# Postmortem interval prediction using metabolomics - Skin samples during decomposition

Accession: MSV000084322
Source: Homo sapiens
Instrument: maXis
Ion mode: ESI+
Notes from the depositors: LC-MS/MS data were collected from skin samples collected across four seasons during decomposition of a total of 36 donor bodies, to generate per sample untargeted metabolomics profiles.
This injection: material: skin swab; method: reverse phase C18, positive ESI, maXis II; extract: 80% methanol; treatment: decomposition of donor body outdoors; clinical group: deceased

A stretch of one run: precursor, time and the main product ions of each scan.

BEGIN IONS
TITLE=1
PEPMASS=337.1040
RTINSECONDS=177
97.0655 78
177.1130 72
180.0696 69
209.0878 63
215.0758 79
236.0963 74
245.0290 57
248.1234 57
257.0066 54
302.1517 54
317.1632 57
319.1598 78
320.0820 100
328.1053 57
END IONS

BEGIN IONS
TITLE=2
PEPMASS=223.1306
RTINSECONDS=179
137.0347 12
159.1122 15
163.0488 19
167.1239 5
189.1298 38
197.1488 16
204.1404 17
208.9560 6
223.1299 100
END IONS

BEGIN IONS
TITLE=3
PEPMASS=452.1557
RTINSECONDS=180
124.0253 4
127.0397 5
129.1215 7
148.1111 4
153.0543 14
154.0592 5
155.0663 4
185.0497 10
185.0794 100
186.0833 16
226.0730 7
250.0617 6
268.0789 39
452.1551 55
END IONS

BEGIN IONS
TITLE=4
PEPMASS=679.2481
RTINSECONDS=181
209.0511 4
267.1517 3
335.1114 3
336.1363 5
337.1017 59
338.1085 11
339.1187 4
365.0539 4
365.1339 100
366.0904 5
366.1379 20
367.1978 3
368.2140 3
384.1515 4
END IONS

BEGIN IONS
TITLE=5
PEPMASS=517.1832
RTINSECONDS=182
127.0450 13
175.0315 18
181.0389 11
211.0317 12
211.0934 100
212.0980 18
233.0685 11
307.1328 27
308.1685 15
337.0676 25
337.1123 21
402.1720 15
451.1603 12
482.1874 12
END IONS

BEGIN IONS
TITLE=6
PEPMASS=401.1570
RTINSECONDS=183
118.0921 22
167.0446 20
167.0685 42
217.0752 49
218.0821 19
247.0902 64
266.0182 21
271.0908 24
299.1027 22
316.0928 24
319.0945 35
323.1249 34
383.1398 39
401.1541 100
END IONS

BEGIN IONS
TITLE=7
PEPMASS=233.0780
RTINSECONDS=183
144.0741 21
156.0589 13
159.0985 12
161.0925 15
161.1236 9
167.0712 15
173.1197 15
175.1040 11
179.0991 13
189.0452 9
189.0800 12
215.1237 22
217.0710 14
233.0782 100
END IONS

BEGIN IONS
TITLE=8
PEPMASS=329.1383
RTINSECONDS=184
149.0660 41
152.1283 21
167.0928 20
225.0260 19
225.0485 22
227.0990 20
237.0764 24
237.1012 24
241.0720 80
293.1190 41
295.0857 21
311.0625 21
311.1221 47
329.1341 100
END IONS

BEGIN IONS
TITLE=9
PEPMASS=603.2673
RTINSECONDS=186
227.0595 12
245.0669 13
263.0772 24
365.1346 5
415.0520 4
415.0909 5
415.1643 100
416.1618 17
417.1626 3
433.1678 6
END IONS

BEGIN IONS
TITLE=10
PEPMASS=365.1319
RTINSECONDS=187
89.0645 7
105.0236 4
133.0936 4
167.0797 4
187.0618 4
207.0529 4
219.0558 5
225.1165 5
230.1385 4
232.1374 6
331.1599 5
348.9938 4
363.1570 7
365.1311 100
END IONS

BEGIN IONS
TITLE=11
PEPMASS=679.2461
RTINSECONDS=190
95.0856 5
283.0797 6
337.0530 8
337.0987 36
338.0993 8
351.1228 13
353.1860 7
365.0195 5
365.0523 7
365.1315 100
366.1371 19
367.1482 9
367.2014 8
379.2079 6
END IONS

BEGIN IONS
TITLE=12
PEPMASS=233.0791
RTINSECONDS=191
123.0776 67
179.1154 79
193.0937 100
205.1399 66
215.1274 30
216.1261 63
END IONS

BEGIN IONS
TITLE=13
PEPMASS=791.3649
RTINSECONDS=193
107.0461 22
165.0901 11
177.0926 11
191.1058 13
237.0923 27
281.1525 9
295.1279 92
296.1287 21
297.1383 31
298.1414 7
313.1406 100
314.1488 26
315.1577 80
316.1382 10
END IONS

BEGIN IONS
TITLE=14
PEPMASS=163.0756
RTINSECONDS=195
105.0322 100
140.9883 34
145.0596 34
END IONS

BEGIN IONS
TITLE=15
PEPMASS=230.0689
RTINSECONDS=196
100.9762 12
105.0323 100
106.0370 15
149.0613 34
150.0624 95
151.0609 21
178.9714 14
178.9920 20
185.1232 12
196.9935 14
212.0856 28
215.0224 52
225.8606 11
230.0724 34
END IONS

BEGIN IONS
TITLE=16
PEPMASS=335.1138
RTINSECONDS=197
95.0381 15
105.0130 17
105.0352 66
160.9896 26
163.0396 17
181.0392 12
197.0051 13
207.0552 39
215.0219 19
230.0697 100
262.0666 14
263.1974 14
267.0574 34
285.0663 42
END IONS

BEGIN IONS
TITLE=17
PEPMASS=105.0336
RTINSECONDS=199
99.6541 4
105.0359 100
END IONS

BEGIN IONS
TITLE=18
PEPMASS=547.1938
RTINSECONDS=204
176.0046 5
193.0070 5
233.0787 22
235.0935 4
285.0529 4
305.1320 7
335.1924 9
337.1027 100
337.1651 4
338.0728 10
338.1046 34
338.1740 5
352.1622 4
365.1311 10
END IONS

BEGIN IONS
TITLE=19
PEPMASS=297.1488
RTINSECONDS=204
99.0771 36
133.0651 53
183.0708 23
205.1037 24
211.0810 73
223.0733 31
225.0853 31
233.1015 32
237.0779 26
277.0911 23
279.1305 74
280.1279 26
281.1290 29
281.1562 100
END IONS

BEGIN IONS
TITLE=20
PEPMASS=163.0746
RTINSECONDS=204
105.0339 40
131.0558 16
163.0716 100
END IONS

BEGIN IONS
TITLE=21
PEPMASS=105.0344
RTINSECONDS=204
105.0099 11
105.0355 100
105.1941 3
105.3829 4
END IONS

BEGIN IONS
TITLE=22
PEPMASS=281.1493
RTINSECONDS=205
99.0126 44
105.0375 62
176.0824 46
177.0653 37
198.1688 45
211.0756 100
228.0840 39
232.0879 53
245.1539 49
245.9437 42
263.1304 58
263.1504 39
264.1555 44
265.1467 85
END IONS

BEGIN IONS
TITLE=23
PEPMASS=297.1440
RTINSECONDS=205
133.0695 18
199.0723 15
211.0708 30
212.0556 18
225.0842 22
243.1067 16
251.1094 18
253.1152 15
257.2285 21
261.1383 24
279.1373 100
280.1479 17
281.1534 21
295.1511 37
END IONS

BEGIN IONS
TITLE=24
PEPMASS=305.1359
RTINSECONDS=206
85.0327 23
147.1102 22
149.0636 22
179.0175 20
184.0959 19
205.1564 17
227.1596 20
287.1164 15
289.2520 18
296.0418 18
299.9906 15
303.0711 16
303.1722 17
305.1321 100
END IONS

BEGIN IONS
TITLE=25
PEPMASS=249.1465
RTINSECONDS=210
151.1096 27
162.0375 44
163.0954 100
191.1428 55
207.0798 56
207.0971 55
247.1241 50
END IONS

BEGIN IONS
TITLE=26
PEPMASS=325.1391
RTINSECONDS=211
97.0261 55
107.0538 41
109.0985 60
116.0750 58
125.0984 55
127.0785 45
181.0494 58
227.1610 81
233.1519 46
249.1897 55
265.0705 51
267.0819 85
323.1433 77
323.1761 100
END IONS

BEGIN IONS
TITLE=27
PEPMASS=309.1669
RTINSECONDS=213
125.0945 26
127.1141 23
136.0917 18
165.1165 18
167.0560 20
170.1015 23
179.0801 19
251.1101 24
273.1624 20
291.1467 19
293.1142 23
307.1435 46
307.1723 18
309.1651 100
END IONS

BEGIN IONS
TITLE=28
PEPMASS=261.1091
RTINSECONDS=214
111.0730 74
123.0726 74
127.0321 77
133.1077 23
137.0882 81
146.1011 78
173.1201 91
181.0867 32
183.0873 67
219.0292 100
225.1478 38
END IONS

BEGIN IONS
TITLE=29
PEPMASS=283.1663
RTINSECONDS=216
84.9792 23
107.0438 100
133.0628 39
153.0913 30
163.0795 21
167.0711 25
168.0737 23
189.1311 55
199.1449 23
199.1696 24
222.1149 25
264.1609 27
265.1479 57
281.1435 22
END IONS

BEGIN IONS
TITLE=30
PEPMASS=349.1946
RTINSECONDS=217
107.0517 16
109.0567 22
151.1001 17
191.1396 16
209.1174 24
211.1317 27
222.0644 17
250.0860 15
251.1282 16
273.1104 16
287.2020 21
314.1727 17
331.1110 20
349.1920 100
END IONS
